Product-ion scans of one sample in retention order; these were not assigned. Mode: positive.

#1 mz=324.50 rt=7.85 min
# m/z | INTENSITY
130.063 | 499
133.087 | 488
241.164 | 494
251.130 | 451
301.136 | 999
303.137 | 592
304.206 | 764
311.205 | 534
317.112 | 699
321.131 | 540

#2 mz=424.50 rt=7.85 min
# m/z | INTENSITY
86.061 | 138
89.060 | 268
133.086 | 396
177.111 | 170
404.754 | 76
409.185 | 155
415.256 | 999
416.259 | 303
419.761 | 103
420.267 | 68

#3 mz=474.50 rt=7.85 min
# m/z | INTENSITY
89.060 | 272
133.086 | 671
177.113 | 423
221.140 | 160
415.255 | 114
453.211 | 246
455.249 | 161
459.281 | 999
460.287 | 572
461.288 | 156

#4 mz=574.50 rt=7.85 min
# m/z | INTENSITY
133.085 | 151
543.298 | 539
544.310 | 240
557.264 | 165
560.327 | 999
561.328 | 403
562.321 | 145
565.282 | 270
566.303 | 175
570.359 | 172

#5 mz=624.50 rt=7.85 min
# m/z | INTENSITY
445.256 | 368
574.300 | 450
603.795 | 999
604.296 | 959
604.797 | 307
605.324 | 350
610.343 | 367
614.786 | 449
615.286 | 475
622.770 | 293

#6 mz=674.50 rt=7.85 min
# m/z | INTENSITY
641.898 | 577
642.393 | 692
645.337 | 736
649.365 | 797
650.391 | 854
652.364 | 548
654.343 | 663
664.385 | 540
666.388 | 999
672.353 | 613

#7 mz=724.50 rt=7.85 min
# m/z | INTENSITY
389.135 | 178
445.255 | 544
561.185 | 188
574.299 | 521
575.299 | 180
645.336 | 999
646.340 | 405
707.413 | 195
708.254 | 235
710.413 | 172

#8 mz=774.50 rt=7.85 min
# m/z | INTENSITY
752.311 | 557
752.811 | 999
753.314 | 316
753.816 | 113
763.302 | 140
763.805 | 121
768.851 | 295
769.353 | 256
769.854 | 118
771.289 | 90

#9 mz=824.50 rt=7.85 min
# m/z | INTENSITY
796.480 | 445
808.494 | 886
808.836 | 914
809.330 | 868
809.495 | 583
809.834 | 642
810.500 | 300
816.469 | 322
818.476 | 999
819.475 | 559

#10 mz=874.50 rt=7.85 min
# m/z | INTENSITY
838.503 | 326
852.518 | 329
854.493 | 444
855.467 | 302
860.480 | 999
861.484 | 761
862.490 | 488
864.456 | 995
865.476 | 475
866.476 | 359

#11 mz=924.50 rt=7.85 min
# m/z | INTENSITY
904.502 | 593
905.480 | 601
906.477 | 822
907.568 | 617
908.502 | 694
913.856 | 518
914.173 | 774
914.513 | 597
921.517 | 999
921.842 | 625

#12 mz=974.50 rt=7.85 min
# m/z | INTENSITY
949.571 | 296
950.563 | 276
951.411 | 965
952.416 | 552
953.505 | 302
959.560 | 462
960.550 | 274
961.531 | 375
971.555 | 999
972.553 | 448

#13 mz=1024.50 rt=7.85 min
# m/z | INTENSITY
1001.543 | 116
1003.550 | 429
1004.533 | 217
1005.537 | 288
1006.555 | 179
1018.576 | 75
1019.531 | 109
1020.515 | 999
1021.511 | 558
1022.518 | 206

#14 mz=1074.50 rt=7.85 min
# m/z | INTENSITY
870.322 | 422
1056.590 | 779
1057.625 | 403
1058.473 | 465
1060.636 | 999
1061.648 | 639
1062.628 | 421
1070.609 | 721
1071.622 | 451
1072.606 | 683

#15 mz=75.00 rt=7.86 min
# m/z | INTENSITY
53.002 | 51
55.053 | 45
56.049 | 49
57.035 | 35
59.050 | 999
60.049 | 219
60.082 | 37
61.036 | 140
62.034 | 44
69.045 | 262

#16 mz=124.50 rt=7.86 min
# m/z | INTENSITY
58.066 | 679
59.050 | 248
59.071 | 227
65.039 | 115
72.081 | 102
73.066 | 162
79.054 | 99
91.054 | 111
118.087 | 999
121.031 | 92

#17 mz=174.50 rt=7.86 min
# m/z | INTENSITY
91.056 | 417
117.066 | 442
118.075 | 572
132.085 | 402
133.069 | 472
135.045 | 961
149.026 | 999
149.101 | 500
162.113 | 931
163.037 | 522

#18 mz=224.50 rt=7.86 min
# m/z | INTENSITY
145.102 | 264
149.023 | 747
159.063 | 290
165.054 | 304
175.080 | 313
177.056 | 292
205.157 | 999
217.112 | 271
219.174 | 288
220.180 | 423

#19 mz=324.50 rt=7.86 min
# m/z | INTENSITY
133.083 | 999
177.110 | 551
241.162 | 853
301.133 | 940
303.141 | 593
304.204 | 814
305.162 | 537
307.171 | 597
311.207 | 910
317.108 | 814

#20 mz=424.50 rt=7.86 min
# m/z | INTENSITY
89.061 | 153
133.088 | 267
177.112 | 185
221.134 | 85
385.225 | 73
409.183 | 176
415.258 | 999
416.260 | 292
417.257 | 76
419.759 | 73

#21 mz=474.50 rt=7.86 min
# m/z | INTENSITY
89.060 | 259
133.087 | 642
177.114 | 359
221.140 | 137
415.257 | 117
453.214 | 183
455.253 | 133
459.282 | 999
460.287 | 534
461.288 | 145

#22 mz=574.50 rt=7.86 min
# m/z | INTENSITY
543.302 | 539
544.303 | 183
557.257 | 108
560.327 | 999
561.329 | 373
562.326 | 182
564.344 | 109
565.283 | 255
570.359 | 123
571.308 | 145

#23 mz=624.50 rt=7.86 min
# m/z | INTENSITY
445.255 | 406
574.299 | 367
603.793 | 999
604.295 | 914
604.800 | 408
605.339 | 326
610.355 | 450
614.786 | 483
615.287 | 552
622.777 | 316

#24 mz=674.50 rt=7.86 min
# m/z | INTENSITY
641.901 | 803
642.403 | 883
645.334 | 956
649.374 | 641
649.898 | 637
650.394 | 999
661.388 | 567
666.393 | 928
667.405 | 770
668.378 | 663

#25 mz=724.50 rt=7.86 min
# m/z | INTENSITY
389.130 | 197
445.254 | 444
561.180 | 160
574.295 | 523
575.295 | 152
645.334 | 999
646.334 | 398
707.402 | 208
708.243 | 206
710.417 | 171

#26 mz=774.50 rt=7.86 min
# m/z | INTENSITY
752.313 | 674
752.815 | 999
753.316 | 425
753.817 | 155
755.320 | 138
763.306 | 205
763.805 | 143
768.855 | 415
769.357 | 355
769.852 | 198

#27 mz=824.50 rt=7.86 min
# m/z | INTENSITY
796.490 | 293
808.498 | 491
808.835 | 999
809.340 | 854
809.505 | 249
809.841 | 441
810.483 | 232
818.482 | 513
819.485 | 280
820.487 | 260

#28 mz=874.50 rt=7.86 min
# m/z | INTENSITY
854.491 | 331
858.468 | 264
860.477 | 999
861.484 | 591
862.485 | 304
863.491 | 372
864.465 | 713
865.466 | 494
866.482 | 347
874.487 | 371

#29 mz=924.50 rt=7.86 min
# m/z | INTENSITY
905.489 | 480
905.555 | 441
906.478 | 473
907.545 | 999
908.545 | 724
913.850 | 455
914.181 | 593
914.518 | 798
919.557 | 467
921.514 | 705

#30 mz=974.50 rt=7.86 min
# m/z | INTENSITY
949.574 | 338
950.577 | 378
951.406 | 999
952.415 | 454
959.559 | 670
960.557 | 547
961.533 | 651
965.593 | 285
971.559 | 968
972.565 | 722

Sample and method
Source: Homo sapiens
MS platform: TripleTOF 5600+
Clinical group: NASH with hepatocellular carcinoma
Material: serum
Method: SWATH positive mode
Study: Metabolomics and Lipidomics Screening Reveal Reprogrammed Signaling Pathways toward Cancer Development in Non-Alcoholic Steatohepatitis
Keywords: NASH, HCC, Cancer, Metabolomics
Repository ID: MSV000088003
